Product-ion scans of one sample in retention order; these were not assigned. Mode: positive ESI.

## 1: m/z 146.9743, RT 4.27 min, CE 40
[90.9479,100.0],[56.9429,46.1],[118.8184,30.1],[77.4037,28.5]

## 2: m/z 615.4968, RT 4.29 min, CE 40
[615.4965,100.0],[300.9707,52.9],[448.0767,30.8],[123.8731,29.2],[554.4597,28.1],[197.0870,26.1]

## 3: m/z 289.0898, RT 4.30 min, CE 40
[174.0389,100.0],[289.0905,69.8],[171.1381,64.6],[57.0707,60.4],[217.2346,44.2],[217.2615,43.4],[90.9770,25.2],[220.9344,22.1],[248.8755,14.0],[55.9351,11.9],[198.0081,11.5],[54.9656,10.0]

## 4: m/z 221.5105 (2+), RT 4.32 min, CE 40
[58.0659,100.0],[175.0871,12.0],[148.0757,7.0],[104.1074,6.9],[160.0755,6.5],[158.0603,6.3],[130.0653,5.0],[216.6658,4.4],[74.0606,3.8],[175.9770,3.2]

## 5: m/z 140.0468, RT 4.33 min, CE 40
[125.0237,100.0],[140.0472,94.4],[116.9665,47.5],[130.9822,39.5],[97.0291,31.1],[84.1185,29.1],[99.0821,27.0]

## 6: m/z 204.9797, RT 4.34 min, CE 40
[58.0658,100.0],[190.9969,4.6],[108.0812,3.2]

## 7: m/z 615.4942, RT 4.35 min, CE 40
[615.4915,100.0],[300.9805,51.9],[556.1313,25.9],[94.0663,24.3]

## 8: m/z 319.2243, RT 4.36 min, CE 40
[215.8705,100.0],[215.8972,64.6],[300.9733,47.9],[218.8685,31.1],[319.2237,27.7],[213.8833,19.8],[181.0505,16.4]

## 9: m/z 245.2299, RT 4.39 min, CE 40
[183.9124,100.0],[227.9383,70.5],[201.9229,51.9],[55.9352,46.3],[213.9231,42.3],[217.7642,31.4],[245.2270,30.7],[59.0319,17.1],[168.9262,16.9],[202.9649,15.4],[203.9393,14.9],[91.0581,14.1],[185.9290,13.4],[73.0473,13.1],[188.9492,11.3],[231.9696,11.0],[217.7897,10.9],[220.8845,10.5],[93.0371,10.0],[231.9345,10.0],[77.0425,9.9],[217.9544,9.9],[75.0267,9.1],[188.8972,9.0],[198.9701,8.8],[209.9281,8.7],[219.9340,8.6],[61.0111,8.2]

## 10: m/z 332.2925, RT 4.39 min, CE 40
[214.7801,100.0],[214.8066,58.6],[300.9532,34.6],[332.2916,28.5],[84.9603,18.8],[300.9887,14.2],[87.9442,10.7]

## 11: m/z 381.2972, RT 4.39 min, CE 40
[214.7730,100.0],[381.2972,74.5],[214.8116,55.3],[340.8195,30.9],[338.0005,27.2],[300.9565,25.8],[55.0028,25.0],[79.0117,23.2],[96.8578,23.1]

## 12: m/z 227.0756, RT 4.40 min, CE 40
[183.9122,100.0],[201.9228,49.1],[55.9351,35.0],[144.9974,16.6],[219.9332,12.8],[185.0286,11.9],[213.9221,11.2],[203.9399,10.2],[130.9820,9.9],[90.9771,8.7],[167.0693,8.3],[209.9284,7.2],[196.9199,7.0],[169.9327,6.8],[187.0447,6.6],[185.9276,6.1],[168.9254,5.7],[186.9356,5.6],[181.0495,4.3],[212.9648,3.6],[181.9336,3.5],[165.9014,3.4],[217.7883,3.2]

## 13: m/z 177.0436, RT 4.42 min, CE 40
[130.9789,100.0],[114.9842,50.0],[148.9895,41.2],[70.9585,29.6],[132.9946,27.6],[56.9429,26.7],[72.9377,19.7],[158.9738,18.8],[90.9481,15.3],[55.9351,10.4],[84.9602,10.3],[105.9350,9.6],[149.0109,8.8],[88.9689,7.9],[74.9533,7.4],[116.9633,7.2],[118.9428,6.6],[100.9687,6.5],[59.0499,6.3],[102.9484,5.5],[131.0011,4.8],[123.9455,4.6],[145.0277,4.4],[159.9460,3.9],[132.9584,3.9],[135.9452,3.9],[149.9606,3.7],[104.9638,3.4]

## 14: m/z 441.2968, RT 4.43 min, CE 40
[441.2950,100.0],[300.9488,18.5],[300.9821,15.7],[245.0447,12.6],[129.1162,12.1]

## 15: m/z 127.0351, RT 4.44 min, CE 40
[127.0388,100.0],[117.0395,39.2],[113.0196,22.8],[71.0501,22.5],[81.0340,21.6],[65.0344,19.3],[99.0440,18.1]

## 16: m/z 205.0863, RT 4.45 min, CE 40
[58.0658,100.0],[190.9964,4.3],[108.0813,3.1]

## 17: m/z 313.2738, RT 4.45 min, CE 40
[313.2719,100.0],[215.7524,61.1],[181.0501,47.7],[300.9650,32.2],[215.7893,31.1],[57.0706,28.9],[71.0862,24.8],[95.0860,21.6],[64.0858,17.2],[83.1029,16.7],[85.1014,15.6]

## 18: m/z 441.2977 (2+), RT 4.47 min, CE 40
[441.2961,100.0],[216.5056,84.3],[300.9524,18.1],[62.3746,11.7],[300.9836,11.4],[89.5437,10.4],[766.3069,9.8],[99.1364,9.1],[240.0733,8.8],[109.5825,8.8],[219.6195,8.8]

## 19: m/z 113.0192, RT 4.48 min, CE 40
[99.0037,100.0],[106.8671,97.3],[65.9815,82.5]

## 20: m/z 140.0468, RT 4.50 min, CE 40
[125.0233,100.0],[140.0465,67.0],[116.9664,54.3],[83.8867,33.1],[130.9809,32.4]

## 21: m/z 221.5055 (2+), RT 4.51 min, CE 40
[58.0658,100.0],[175.0867,29.3],[158.0601,17.3],[130.0651,9.8],[157.0760,7.9],[213.7455,7.3],[148.0756,7.1],[132.0443,6.4],[104.1073,6.4],[160.0758,6.0],[203.0821,5.8],[161.9603,4.5],[213.7191,4.4],[74.0606,3.8]

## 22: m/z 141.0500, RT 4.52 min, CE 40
[116.9659,100.0],[130.9819,75.7],[62.3685,53.1],[80.9456,46.2],[134.4023,39.4],[65.8291,37.4],[70.5207,31.3],[72.7160,28.2]

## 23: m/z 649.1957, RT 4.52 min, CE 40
[649.1924,100.0],[300.9482,24.2],[247.1134,19.3],[300.9972,15.9]

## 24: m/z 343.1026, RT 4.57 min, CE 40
[181.0495,100.0],[300.9678,14.5],[81.8721,6.7],[67.0878,6.4]

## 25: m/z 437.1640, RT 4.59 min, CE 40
[437.1607,100.0],[300.9738,31.2],[62.4566,15.0],[176.3315,6.6],[79.1933,6.2],[163.3775,5.7],[80.9874,5.1],[50.6058,4.9]

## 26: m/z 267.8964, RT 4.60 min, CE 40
[152.0566,100.0],[136.0617,14.5],[253.8803,8.2],[117.0551,3.7],[197.8909,3.3],[135.0304,3.2],[153.0414,3.2]

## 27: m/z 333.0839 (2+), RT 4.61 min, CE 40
[214.5937,100.0],[214.5674,41.7],[300.9712,37.2],[242.0549,34.8],[62.4029,23.6],[252.0574,23.3],[98.9756,23.2],[136.0614,22.0],[236.0435,21.5],[219.0168,19.7],[234.9888,18.0],[182.0342,15.6],[69.0342,15.5],[158.9957,13.4],[97.0285,13.0],[173.0264,12.5],[62.0831,10.8],[80.7414,10.4],[639.7988,10.4],[630.9059,10.4],[652.9076,10.4],[447.0121,10.2],[388.0954,10.0],[284.4987,9.8],[121.0391,9.8],[79.9034,9.6],[235.4711,9.4],[64.6068,9.2]

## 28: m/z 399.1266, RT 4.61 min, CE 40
[399.1297,100.0],[136.0616,95.7],[216.9393,46.1],[268.1024,16.6],[268.9850,16.4],[216.9655,16.2],[300.9713,15.7],[284.0888,9.8],[145.1508,8.4],[173.0427,7.8]

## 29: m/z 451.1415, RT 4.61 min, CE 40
[451.1353,100.0],[300.9692,14.0],[289.0875,11.0],[171.8294,8.2],[155.1386,7.8]

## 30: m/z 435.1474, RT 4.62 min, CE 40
[435.1464,100.0],[191.0699,8.3],[300.9443,7.7],[300.9840,7.4],[395.8144,6.9],[336.8025,5.6],[422.8033,5.1],[354.8150,5.0],[273.0952,4.2],[303.8096,3.9],[185.1360,3.8],[51.9408,3.3],[336.1184,3.2],[87.0508,2.8]

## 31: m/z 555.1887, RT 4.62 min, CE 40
[555.1888,100.0],[393.1364,9.6],[300.9624,8.4],[360.3846,5.8]

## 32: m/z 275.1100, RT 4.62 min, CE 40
[275.1100,100.0],[84.9603,5.1],[233.1284,4.7],[246.9027,4.6],[260.9007,4.6],[128.1073,3.9],[128.0708,3.9],[159.0273,2.8],[174.9019,2.8],[55.9349,2.6],[230.1391,2.6],[64.0193,2.4],[131.0857,2.2],[144.9584,2.1],[84.0811,2.0],[264.9122,1.9],[69.0341,1.8],[51.9996,1.6]

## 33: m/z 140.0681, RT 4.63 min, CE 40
[125.0232,100.0],[123.8652,51.7],[53.0142,41.8],[66.9410,41.1],[109.9245,39.2],[57.9630,38.9]

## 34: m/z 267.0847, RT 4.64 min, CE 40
[152.0566,100.0],[136.0615,22.3],[267.0840,18.9],[177.0545,17.0],[253.8805,15.5],[150.0547,12.8],[197.8905,8.5],[180.8880,7.7],[208.8829,6.7],[226.8936,5.2],[236.8772,4.6],[135.0300,4.5],[153.0546,4.3],[124.0388,4.2],[55.9350,4.0],[207.0659,4.0],[147.0441,3.8],[254.8876,3.6],[117.0549,3.4],[153.0407,3.3],[215.9012,3.3]

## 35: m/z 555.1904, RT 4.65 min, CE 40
[555.1901,100.0],[213.9639,78.9],[300.9643,27.5],[213.9384,19.4],[148.0685,7.2],[280.9506,5.8],[389.9980,5.5]

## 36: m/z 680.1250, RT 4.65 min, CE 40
[215.2500,100.0],[215.2237,81.5],[300.9474,41.6],[300.9824,22.0],[251.9667,21.2],[395.0073,17.9],[465.8556,17.2]

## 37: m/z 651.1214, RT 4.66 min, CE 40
[234.9885,100.0],[277.0006,54.7],[300.9717,44.8],[158.9739,42.1],[379.0285,39.0],[216.9792,27.9],[489.0664,25.3],[132.9582,23.1],[197.0902,22.6],[300.9374,21.2],[510.0501,17.8],[304.0191,16.4]

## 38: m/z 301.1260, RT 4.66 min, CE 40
[301.1287,100.0],[258.0520,7.0],[273.0290,4.8],[286.0474,4.5],[291.0399,3.9],[230.0575,2.9],[272.8549,1.6],[112.0765,1.4],[153.0181,1.4],[286.9330,1.4]

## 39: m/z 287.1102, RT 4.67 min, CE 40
[287.1097,100.0],[87.9773,7.5],[203.0347,6.9],[175.0391,5.5],[55.9352,5.0],[81.0340,4.4],[243.0254,4.4],[111.0076,4.0],[70.0658,3.9],[261.8894,3.8],[68.9976,3.8],[198.8545,3.4],[121.0280,3.4],[124.0391,3.4],[213.0548,3.0],[84.9604,3.0],[57.0195,2.8],[153.0181,2.6]

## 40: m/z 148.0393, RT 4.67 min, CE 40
[84.9603,100.0],[125.0032,22.5],[103.9393,21.2],[119.8717,20.9],[53.9398,20.4],[96.0926,19.5]

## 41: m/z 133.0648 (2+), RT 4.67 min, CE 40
[104.9637,100.0],[56.9430,91.9],[90.9482,78.2],[74.9534,51.6],[72.9378,43.4],[118.9430,32.8],[216.2589,30.2],[122.9742,24.2],[88.9690,21.7],[86.9533,20.3],[102.9480,18.6],[136.9532,9.0],[108.9587,7.2],[55.9352,6.8],[100.9324,5.7],[216.5961,3.7],[152.8112,3.6],[249.4266,3.6],[116.6263,3.6],[88.9741,3.6],[239.5155,3.5],[56.9108,3.5]

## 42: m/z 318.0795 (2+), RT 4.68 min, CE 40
[318.0783,100.0],[237.0517,18.5],[242.0547,15.1],[182.0335,9.6],[98.9756,9.6],[158.9966,8.6],[219.0180,8.3],[263.0602,7.6],[254.0551,6.2],[97.0288,6.1],[85.0288,5.6],[161.0277,5.5],[216.0380,5.1],[212.0442,5.0],[279.0395,4.7],[201.0068,4.4],[69.0340,4.4],[170.0334,4.3],[191.0392,4.3],[110.9757,4.3],[261.0286,4.1],[170.9966,3.9],[237.5530,3.7],[73.0293,3.6],[81.0337,3.1],[109.0285,3.0],[237.0276,3.0],[140.0229,2.9]

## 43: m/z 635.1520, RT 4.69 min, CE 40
[635.1600,100.0],[300.9831,14.0],[300.9409,13.0],[98.9758,8.6],[219.0179,8.2],[279.0371,6.9],[525.1152,5.9],[172.0396,4.8],[513.2085,4.7],[239.9975,4.5],[121.9634,4.4],[137.8263,4.3],[102.8917,4.1],[67.0759,3.5]

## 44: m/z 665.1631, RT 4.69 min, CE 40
[665.1685,100.0],[300.9598,27.3],[413.6526,10.3],[525.1134,10.2],[256.1232,9.6],[470.1468,9.6],[55.0287,9.4],[221.9277,8.8]

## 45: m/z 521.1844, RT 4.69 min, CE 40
[521.1832,100.0],[300.9559,10.8],[359.1301,8.0],[57.9102,4.1],[66.0474,4.0],[414.3902,3.8],[319.0198,3.8],[453.0321,3.8]

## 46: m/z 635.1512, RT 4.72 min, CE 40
[635.1607,100.0],[300.9820,22.1],[300.9405,17.5],[368.9011,12.0],[344.9513,9.5],[84.8883,8.7],[434.8499,8.6],[229.1721,8.6]

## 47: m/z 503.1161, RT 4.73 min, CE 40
[503.1143,100.0],[98.9757,10.2],[300.9748,9.3],[158.9960,5.5],[219.0186,5.3],[75.0707,4.1],[110.9752,3.9],[143.0019,3.8]

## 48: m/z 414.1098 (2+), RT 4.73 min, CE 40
[414.1089,100.0],[333.0837,30.3],[182.0336,13.3],[300.9633,12.4],[236.0434,12.1],[219.0177,11.9],[191.0396,10.8],[242.0551,10.8],[97.0287,9.3],[158.9962,8.3],[212.0438,8.3],[85.0287,8.1],[344.0850,7.9],[98.9754,7.8],[279.0381,7.8],[263.0596,7.4],[252.0566,7.0],[323.0795,6.3],[127.0386,5.9],[170.9965,5.7],[333.5853,5.6],[73.0289,4.9],[261.0274,4.8],[69.0340,4.6],[173.0283,4.4],[201.0068,4.3],[237.0276,4.3],[109.0284,4.2]

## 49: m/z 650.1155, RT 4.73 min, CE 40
[365.1052,100.0],[347.0950,96.2],[366.1081,86.6],[348.0975,81.0],[510.1509,72.2],[494.1567,58.4],[488.1444,57.3],[201.0374,54.7],[364.0939,42.2],[422.1352,38.7],[185.0429,37.0],[363.0917,34.7],[421.1330,29.7],[408.1183,29.2],[509.1498,28.0],[203.0529,26.6],[493.1500,25.5],[202.0411,25.2],[487.1418,19.3],[330.0870,18.4],[329.0820,17.0],[319.0999,16.6],[300.9572,16.4],[407.1157,15.8],[438.1282,15.0],[320.1039,11.8],[113.0213,11.6],[186.0464,11.1]

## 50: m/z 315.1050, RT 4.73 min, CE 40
[315.1070,100.0],[273.0287,8.3],[70.0657,6.9],[300.9622,6.3],[81.0340,5.4],[181.0505,4.6],[152.0698,4.6],[84.9598,4.6],[76.0413,3.8],[94.9590,3.8],[272.0684,3.6],[76.0742,3.6],[56.9651,3.4],[100.1389,3.3],[53.9011,3.2]

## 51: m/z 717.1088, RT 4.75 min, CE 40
[276.9989,100.0],[234.9898,91.2],[300.9446,75.6],[681.1350,51.2],[709.7660,47.0],[158.9744,40.3],[300.9857,37.6],[230.1048,22.7],[216.9804,21.7],[85.9452,20.9],[62.9109,17.3]

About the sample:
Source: Triticum aestivum
MS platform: Thermo Q Exactive HF-X Orbitrap
Method: positive polarity, C18
Strain: Zhengmai 7698
Material: grain
Extract: 80% methanol
Sample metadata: cultivar: ZM7698; sample source: wheat grains
Data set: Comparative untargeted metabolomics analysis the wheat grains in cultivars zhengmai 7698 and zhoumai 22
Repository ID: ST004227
